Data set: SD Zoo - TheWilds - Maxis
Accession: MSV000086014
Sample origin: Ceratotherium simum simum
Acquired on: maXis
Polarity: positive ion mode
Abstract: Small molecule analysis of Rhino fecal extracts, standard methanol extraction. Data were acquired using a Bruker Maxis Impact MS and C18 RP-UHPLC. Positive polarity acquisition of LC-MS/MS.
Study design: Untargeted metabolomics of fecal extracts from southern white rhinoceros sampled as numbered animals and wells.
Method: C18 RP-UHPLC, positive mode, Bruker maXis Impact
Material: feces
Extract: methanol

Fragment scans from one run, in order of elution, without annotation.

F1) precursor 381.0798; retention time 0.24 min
97.0294 <18>
118.0870 <999>
119.0888 <24>
155.0222 <32>
156.0412 <28>
161.0301 <31>
173.0272 <33>
185.0303 <21>
186.0616 <19>
191.0394 <41>
192.0504 <21>
199.0618 <21>
200.0444 <81>
201.0543 <20>
203.0520 <129>
206.8868 <25>
208.0682 <19>
212.8522 <43>
216.0550 <23>
248.8987 <41>
266.1615 <157>
381.0807 <134>

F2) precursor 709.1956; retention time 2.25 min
111.0447 <108>
121.0302 <67>
129.0561 <74>
139.0396 <134>
157.0508 <163>
163.0395 <999>
164.0424 <128>
175.0608 <102>
251.0674 <51>
269.0796 <109>
273.0635 <140>
279.0660 <105>
295.0611 <529>
296.0612 <146>
297.0767 <397>
298.0842 <42>
307.0617 <73>
313.0698 <97>
325.0719 <197>
326.0709 <51>
447.1193 <42>
499.1230 <55>

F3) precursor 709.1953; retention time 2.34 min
111.0455 <19>
139.0388 <19>
145.0286 <34>
157.0506 <41>
163.0398 <798>
164.0418 <33>
177.0553 <41>
251.0728 <27>
269.0771 <86>
270.0851 <19>
279.0648 <35>
295.0615 <999>
296.0639 <223>
297.0719 <84>
298.0789 <15>
313.0708 <128>
314.0708 <17>
325.0711 <39>
337.0901 <40>
355.1015 <18>
447.1166 <43>
499.1290 <31>

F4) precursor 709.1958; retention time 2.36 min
111.0452 <36>
129.0582 <18>
145.0308 <22>
157.0501 <25>
161.0580 <22>
163.0402 <529>
164.0455 <39>
175.0610 <17>
177.0561 <25>
251.0724 <44>
269.0814 <120>
270.0829 <32>
277.0460 <18>
295.0609 <999>
296.0622 <166>
297.0725 <63>
307.0656 <24>
313.0720 <204>
314.0761 <29>
325.0673 <40>
326.0750 <17>
469.1205 <25>

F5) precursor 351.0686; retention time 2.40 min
113.0273 <20>
117.0338 <110>
124.0391 <25>
124.9917 <28>
135.0451 <154>
145.0282 <151>
163.0395 <999>
165.0500 <26>
189.0448 <20>
201.1043 <22>
229.0974 <31>
232.0962 <23>
245.0920 <45>
260.0944 <40>
290.1033 <42>

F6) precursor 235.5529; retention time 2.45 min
89.0398 <159>
117.0333 <245>
124.9916 <216>
135.0443 <429>
139.0060 <41>
143.0021 <133>
145.0314 <222>
148.9915 <44>
152.9868 <47>
161.0126 <85>
163.0401 <999>
164.0417 <56>
167.0025 <108>
169.0190 <70>
170.9926 <47>
175.0285 <40>
185.0174 <59>
187.0295 <39>
191.0042 <38>
203.0253 <47>
213.0058 <105>
231.0173 <184>

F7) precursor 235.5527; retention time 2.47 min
89.0399 <242>
117.0344 <186>
119.0500 <36>
124.9929 <216>
125.9969 <43>
126.9714 <37>
135.0448 <541>
136.0636 <77>
143.0024 <193>
145.0293 <345>
151.0075 <59>
152.9861 <53>
157.0170 <33>
161.0110 <159>
163.0394 <999>
164.0422 <103>
167.0027 <114>
185.0129 <92>
203.0225 <42>
213.0082 <136>
231.0193 <196>
232.0223 <34>

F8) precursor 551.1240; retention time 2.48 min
135.0456 <49>
145.0300 <84>
163.0394 <999>
164.0423 <95>
165.0435 <23>
194.0814 <105>
203.0228 <22>
213.0074 <44>
231.0202 <49>
249.0261 <47>
273.0261 <40>
323.0396 <23>
374.0745 <25>
377.0849 <37>
393.0494 <55>
405.0707 <25>
411.0602 <105>
418.1987 <122>
419.1963 <25>
429.0693 <109>
430.0789 <27>
447.0768 <22>

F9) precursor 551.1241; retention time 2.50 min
135.0444 <103>
145.0302 <62>
163.0401 <999>
164.0434 <102>
194.0827 <153>
195.0865 <46>
213.0067 <26>
231.0211 <34>
249.0282 <31>
267.0464 <27>
273.0313 <77>
282.1841 <26>
361.0416 <33>
377.0839 <57>
387.0602 <34>
393.0496 <68>
405.0715 <31>
411.0630 <111>
418.1997 <210>
419.2007 <72>
429.0749 <120>
430.0676 <38>

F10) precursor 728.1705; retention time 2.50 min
163.0397 <341>
164.0446 <28>
185.0245 <13>
197.0429 <17>
215.0498 <37>
355.1016 <30>
359.0735 <30>
374.0754 <24>
377.0851 <999>
378.0878 <131>
379.0871 <11>
411.0569 <14>
429.0716 <21>
585.1060 <22>

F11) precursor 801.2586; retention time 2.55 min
163.0397 <125>
370.0975 <72>
371.1028 <40>
398.0872 <322>
399.0915 <81>
414.1321 <97>
455.1093 <172>
457.1154 <70>
485.1213 <81>
542.1420 <136>
601.1813 <47>
611.1623 <49>
627.1906 <45>
629.1747 <229>
630.1744 <108>
646.2058 <50>
773.2682 <109>
774.2587 <43>
783.2451 <197>
784.2559 <70>
799.2567 <65>
801.2565 <999>

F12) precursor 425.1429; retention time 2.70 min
124.0408 <46>
127.0388 <72>
161.0636 <45>
163.0383 <45>
175.0248 <43>
177.0557 <68>
192.0683 <47>
201.0103 <59>
205.0494 <52>
237.0726 <44>
264.1248 <139>
309.1231 <45>
341.1502 <48>
371.1653 <47>
425.1458 <999>

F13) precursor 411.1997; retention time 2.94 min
95.0486 <24>
105.0712 <26>
121.0265 <26>
134.1013 <32>
137.0603 <41>
147.0455 <65>
147.1160 <34>
158.9990 <43>
177.0133 <26>
177.0529 <39>
203.0523 <43>
208.1696 <34>
219.0197 <26>
249.0877 <24>
265.0527 <26>
265.1104 <36>
279.1236 <29>
282.0950 <27>
283.1240 <35>
408.1935 <54>
409.1836 <176>
411.1979 <999>

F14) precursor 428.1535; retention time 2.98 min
185.0438 <42>
227.0511 <14>
267.0847 <57>
268.0864 <13>
284.1134 <37>
294.0988 <15>
311.0737 <23>
329.0859 <384>
330.0898 <48>
339.1409 <127>
340.1447 <22>
341.1220 <36>
356.0957 <75>
366.1517 <83>
367.1583 <19>
368.1320 <40>
383.1349 <16>
401.1416 <543>
402.1442 <97>
403.1477 <15>
410.1467 <24>
428.1521 <999>

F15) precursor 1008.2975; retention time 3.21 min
85.0296 <27>
137.0624 <19>
147.0658 <24>
163.0650 <17>
268.0822 <132>
269.0862 <23>
287.0557 <520>
288.0569 <60>
301.0657 <18>
554.1302 <999>
555.1337 <267>
556.1307 <62>
716.1811 <187>
717.1866 <85>
718.1879 <23>
862.2421 <80>
863.2402 <46>
1004.3478 <17>

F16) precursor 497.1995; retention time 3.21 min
137.0608 <45>
175.0829 <41>
177.0571 <82>
209.0803 <51>
247.1366 <46>
267.1198 <71>
268.0806 <63>
271.1563 <65>
283.1084 <42>
287.0553 <269>
288.0599 <63>
289.0567 <153>
313.1176 <72>
364.1889 <46>
411.2031 <110>
412.1992 <49>
437.2357 <94>
453.2087 <121>
454.2161 <70>
495.1441 <72>
495.2404 <999>
497.1985 <498>

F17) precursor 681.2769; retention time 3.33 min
140.0726 <83>
161.0609 <44>
163.0396 <86>
177.0556 <88>
204.0658 <147>
206.0822 <71>
255.1145 <47>
259.1099 <119>
273.1258 <50>
283.1102 <46>
287.0573 <92>
301.1191 <894>
302.1226 <103>
303.0546 <87>
303.1235 <42>
313.1191 <101>
319.1284 <999>
320.1328 <295>
335.1263 <99>
337.1379 <210>
345.1474 <71>
347.0650 <44>

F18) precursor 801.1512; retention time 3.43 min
287.0538 <316>
353.0665 <170>
379.0458 <171>
461.0876 <371>
463.0863 <197>
651.0957 <932>
652.0989 <377>
663.1009 <480>
681.1093 <999>
682.1110 <380>
705.1055 <552>
706.1091 <218>
717.1008 <163>
729.1047 <167>
735.1132 <265>
736.1239 <162>
747.1157 <498>
748.1218 <183>
765.1328 <557>
766.1351 <256>
783.1381 <538>
784.1403 <258>

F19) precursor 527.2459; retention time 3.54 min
106.0746 <17>
107.0500 <23>
137.0604 <41>
153.0551 <19>
163.0402 <21>
177.0548 <30>
233.0506 <17>
241.0866 <39>
263.0877 <19>
272.1070 <21>
275.0942 <18>
282.0657 <18>
285.0752 <23>
297.0850 <24>
309.0790 <23>
311.1348 <24>
335.1024 <23>
457.1639 <20>
525.1814 <19>
525.2345 <89>
525.2853 <35>
527.2462 <999>

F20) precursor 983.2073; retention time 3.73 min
301.0710 <545>
302.0751 <95>
331.0826 <999>
332.0854 <151>
333.0875 <25>
477.1035 <492>
478.1061 <112>
479.1094 <17>
507.1143 <719>
508.1182 <183>
509.1184 <40>

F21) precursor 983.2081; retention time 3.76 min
163.0407 <19>
177.0542 <25>
191.1445 <15>
233.0854 <24>
287.0574 <59>
299.0946 <16>
301.0707 <619>
302.0759 <64>
303.0815 <28>
331.0809 <999>
332.0870 <234>
333.0908 <16>
339.1209 <18>
383.1877 <26>
477.1018 <448>
478.1042 <113>
479.1078 <43>
479.1925 <39>
507.1144 <860>
508.1133 <170>
509.1128 <52>
765.2686 <15>

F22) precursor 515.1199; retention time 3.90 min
109.1010 <46>
127.0393 <63>
133.1022 <61>
137.0610 <40>
137.0968 <41>
145.0316 <40>
177.0564 <150>
179.0347 <97>
191.1426 <51>
193.1600 <54>
211.1679 <47>
237.1118 <38>
269.0811 <79>
271.0594 <133>
333.0691 <46>
338.0435 <48>
339.1004 <37>
353.0650 <999>
354.0664 <122>
355.0704 <53>
371.1267 <72>
513.2623 <62>

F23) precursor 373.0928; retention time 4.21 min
131.0038 <17>
135.0446 <15>
136.0815 <18>
137.0623 <34>
164.0490 <20>
167.0716 <17>
175.0778 <23>
179.0355 <101>
191.0355 <52>
192.0396 <15>
229.0831 <17>
257.0780 <44>
285.0752 <31>
298.0441 <56>
301.0732 <50>
313.0211 <21>
313.0711 <999>
314.0747 <207>
315.0833 <21>
327.0906 <18>
355.0829 <100>
356.0855 <25>

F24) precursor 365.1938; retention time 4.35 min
91.0553 <9>
119.0883 <15>
121.1004 <11>
133.1014 <21>
135.0782 <9>
137.0953 <8>
145.0756 <10>
145.1006 <17>
147.0808 <19>
147.1168 <10>
230.1541 <19>
235.0600 <8>
257.1074 <10>
285.0993 <8>
289.0679 <9>
331.1490 <12>
344.2228 <14>
345.2247 <22>
362.2266 <9>
363.1741 <21>
363.2383 <9>
365.1939 <999>

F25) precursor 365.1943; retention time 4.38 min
79.0569 <45>
119.0898 <51>
121.0673 <47>
123.0807 <40>
133.1009 <52>
151.1139 <45>
163.1106 <45>
167.0267 <40>
190.0868 <43>
195.0368 <41>
204.1053 <51>
294.1408 <44>
307.1508 <70>
344.2217 <45>
345.2221 <64>
346.2289 <63>
348.2119 <48>
349.1610 <43>
362.2354 <134>
363.1715 <56>
363.2391 <145>
365.1942 <999>

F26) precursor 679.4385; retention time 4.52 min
349.1989 <115>
350.2022 <26>
351.2147 <999>
352.2183 <200>
353.2200 <36>
367.1815 <19>

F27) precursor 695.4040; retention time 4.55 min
237.1103 <18>
259.1211 <22>
269.1057 <26>
295.1178 <19>
309.1400 <21>
349.1690 <30>
350.1772 <20>
351.2146 <166>
352.2148 <31>
364.2120 <32>
365.1651 <71>
366.1676 <22>
367.1798 <999>
368.1850 <193>
369.1864 <104>
369.2301 <22>
383.1728 <21>
385.1902 <458>
386.1939 <86>
387.2056 <25>
532.3306 <25>
695.4047 <64>

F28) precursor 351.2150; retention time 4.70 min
81.0720 <51>
146.0385 <92>
151.0392 <34>
164.0106 <31>
165.0195 <83>
177.0195 <38>
178.0269 <197>
179.0347 <405>
192.0440 <59>
208.0393 <45>
229.0749 <31>
251.0963 <32>
269.1087 <73>
273.1030 <33>
282.0495 <38>
287.1173 <74>
310.0499 <151>
333.1766 <63>
338.0432 <434>
339.0523 <42>
349.1969 <69>
351.2142 <999>

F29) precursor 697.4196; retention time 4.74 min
193.0831 <47>
229.0771 <52>
297.1373 <45>
309.1362 <46>
349.1716 <96>
351.2144 <153>
352.2204 <53>
353.2331 <90>
365.1585 <42>
365.1961 <53>
367.1796 <808>
368.1836 <155>
369.1949 <512>
370.2001 <95>
371.2021 <47>
373.2018 <53>
385.1913 <999>
386.1976 <271>
387.2061 <527>
388.2112 <99>
695.4181 <116>
697.4218 <131>

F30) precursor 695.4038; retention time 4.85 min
123.0417 <64>
167.0699 <37>
181.0844 <32>
183.1007 <40>
193.0829 <32>
209.0779 <38>
269.0849 <32>
295.1205 <51>
349.1743 <74>
351.2147 <309>
352.2186 <64>
367.1329 <36>
367.1811 <995>
368.1820 <170>
369.1883 <104>
383.1877 <47>
385.1914 <999>
386.1953 <268>
387.2056 <73>
693.3680 <38>
693.4205 <39>
695.4064 <171>
